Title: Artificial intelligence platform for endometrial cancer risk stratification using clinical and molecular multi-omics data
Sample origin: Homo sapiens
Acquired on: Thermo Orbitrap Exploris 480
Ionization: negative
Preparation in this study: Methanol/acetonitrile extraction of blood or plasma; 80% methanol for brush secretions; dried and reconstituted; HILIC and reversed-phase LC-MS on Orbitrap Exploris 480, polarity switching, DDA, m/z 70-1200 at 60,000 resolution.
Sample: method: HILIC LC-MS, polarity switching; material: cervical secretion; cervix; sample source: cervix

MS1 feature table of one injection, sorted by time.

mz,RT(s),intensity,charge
458.262,282,2.5e5,-
130.106,282,2.4e5,-
438.209,282,2.3e5,-
75.009,282,2.2e6,-
221.067,282,9.4e5,1
74.025,282,8.6e5,-
187.072,282,8.1e5,-
146.046,282,6.4e5,-
293.176,282,5.7e5,-
157.135,282,5.6e5,-
157.062,282,5.1e5,-
272.161,282,3.9e5,-
283.129,282,3.6e5,-
171.103,282,3.4e5,-
285.094,282,3.1e5,-
188.046,282,2.7e5,-
295.140,282,2.5e5,-
237.125,282,2.4e5,-
221.093,283,1.9e6,-
258.075,283,1.2e6,-
155.083,283,1.1e6,-
236.105,283,4.7e5,-
242.101,283,4.6e5,-
215.033,283,4.4e5,-
387.225,283,4.3e5,-
221.155,283,4.1e5,-
78.919,283,3.5e5,-
539.250,283,3.0e5,-
989.977,283,2.8e5,-
805.830,283,2.4e5,-
181.000,283,2.3e5,-
194.906,283,2.3e5,-
222.098,284,2.1e6,1
327.181,284,2.0e6,1
278.115,284,1.5e6,1
480.220,284,1.3e6,1
302.097,284,1.0e6,-
228.064,284,6.6e5,-
184.073,284,5.8e5,-
370.196,284,4.5e5,-
243.160,284,4.2e5,-
572.230,284,3.4e5,-
260.072,284,3.3e5,-
155.119,284,3.0e5,-
308.187,284,3.0e5,-
317.045,284,2.7e5,-
239.093,284,2.6e5,-
404.180,284,2.5e5,-
440.225,284,2.3e5,-
332.183,284,2.3e5,-
232.119,284,2.3e5,-
75.009,284,2.1e6,-
309.171,284,1.3e6,1
390.081,284,9.3e5,1
299.123,284,4.3e5,-
231.941,284,3.5e5,-
457.228,284,2.9e5,-
326.197,284,2.8e5,-
364.087,284,2.8e5,-
205.065,284,2.5e5,-
283.164,285,2.9e6,1
299.138,285,8.5e5,-
1005.973,285,8.0e5,1
841.834,285,4.3e5,-
82.030,285,4.1e5,-
275.078,285,3.0e5,-
375.070,285,2.7e5,-
602.040,285,2.3e5,-
172.062,285,2.2e5,-
417.100,286,9.6e5,1
868.853,286,6.4e5,1
74.025,286,2.9e6,1
116.035,286,2.6e6,1
941.849,286,5.8e5,1
115.004,286,5.1e5,-
132.094,286,5.0e5,-
442.231,286,4.2e5,1
78.959,286,3.4e5,-
346.162,286,2.2e5,-
172.958,286,2.2e5,-
823.823,287,2.2e6,1
219.081,287,7.7e5,1
948.915,287,7.6e5,1
423.162,287,7.6e5,-
245.039,287,4.5e5,-
515.173,287,2.6e5,-
146.082,287,2.4e5,-
304.097,288,4.4e5,1
360.217,288,3.3e5,1
200.093,288,2.8e5,-
103.040,289,2.6e6,-
89.021,289,2.8e5,-
202.109,291,4.6e5,-
267.010,291,2.9e5,-
384.262,291,2.2e5,-
387.237,292,4.8e5,1
970.886,292,1.3e6,1
116.929,292,1.0e6,-
301.131,292,8.9e5,1
277.119,292,7.8e5,1
165.005,292,6.7e5,-
281.114,292,4.0e5,-
96.020,293,1.1e6,-
387.053,293,8.3e5,-
573.289,293,7.1e5,1
292.130,293,5.9e5,1
158.082,293,5.5e5,-
183.029,293,4.4e5,-
403.027,293,3.8e5,-
216.051,293,3.1e5,-
112.015,293,2.8e5,-
328.151,293,2.8e5,-
204.014,293,2.6e5,-
988.896,293,2.2e5,-
280.236,294,5.8e5,-
88.040,294,5.3e5,-
130.081,294,4.3e5,-
297.243,294,3.2e5,-
226.039,294,3.1e5,-
111.031,294,2.7e5,-
195.045,294,2.6e5,-
146.046,295,1.4e6,1
128.072,295,4.3e5,-
235.182,295,2.5e5,-
171.041,295,2.5e5,-
231.099,295,1.5e6,1
102.020,295,1.5e6,-
237.088,295,1.1e6,1
128.035,295,9.9e5,-
130.092,295,7.3e5,-
288.157,295,6.4e5,1
283.164,295,6.3e5,-
130.094,295,4.6e5,-
130.095,295,4.5e5,-
235.076,296,4.2e5,-
788.850,296,3.6e5,1
142.051,297,1.6e6,1
847.868,297,6.8e5,1
126.020,297,6.1e5,-
176.056,297,5.7e5,-
222.135,297,5.6e5,-
151.007,297,5.0e5,-
259.070,297,3.5e5,-
226.083,297,3.5e5,-
166.018,297,2.2e5,-
199.011,297,3.3e5,-
251.104,297,2.9e5,-
787.847,298,1.8e6,-
187.072,299,1.0e6,1
343.199,299,3.0e5,-
245.096,300,5.4e5,1
458.262,300,3.5e5,1
267.099,301,5.6e5,-
936.897,301,5.4e5,1
222.098,301,5.0e5,-
130.051,301,4.6e5,-
369.134,301,4.2e5,1
357.109,301,3.7e5,-
233.021,301,3.6e5,-
144.067,301,3.2e5,-
408.199,301,2.4e5,-
99.009,301,2.3e5,-
230.047,301,1.4e6,-
488.144,301,5.4e5,-
319.077,301,5.4e5,-
358.118,302,3.8e5,-
450.209,302,3.3e5,-
397.183,303,1.3e6,1
156.991,303,8.2e5,-
100.040,303,3.8e5,-
272.086,303,2.4e5,-
543.278,303,1.5e6,1
601.328,303,1.2e6,1
137.036,303,8.5e5,-
527.209,303,5.3e5,1
281.125,303,5.1e5,-
143.119,303,4.3e5,-
975.963,303,4.2e5,1
436.194,303,3.0e5,-
173.057,303,2.5e5,-
383.167,304,1.1e6,1
261.109,304,5.6e5,-
513.194,304,4.8e5,1
961.947,304,3.1e5,-
373.173,304,2.5e5,-
163.061,304,2.2e5,-
209.067,305,9.1e5,-
837.858,305,5.3e5,1
144.030,305,5.2e5,-
93.046,305,4.5e5,-
286.070,305,3.7e5,-
427.126,305,3.4e5,-
774.862,305,2.5e5,-
245.043,305,1.9e6,1
225.088,305,4.3e5,-
255.096,305,2.7e5,-
375.070,306,1.4e6,1
272.062,306,6.1e5,-
402.179,307,6.0e5,1
444.210,307,2.3e5,-
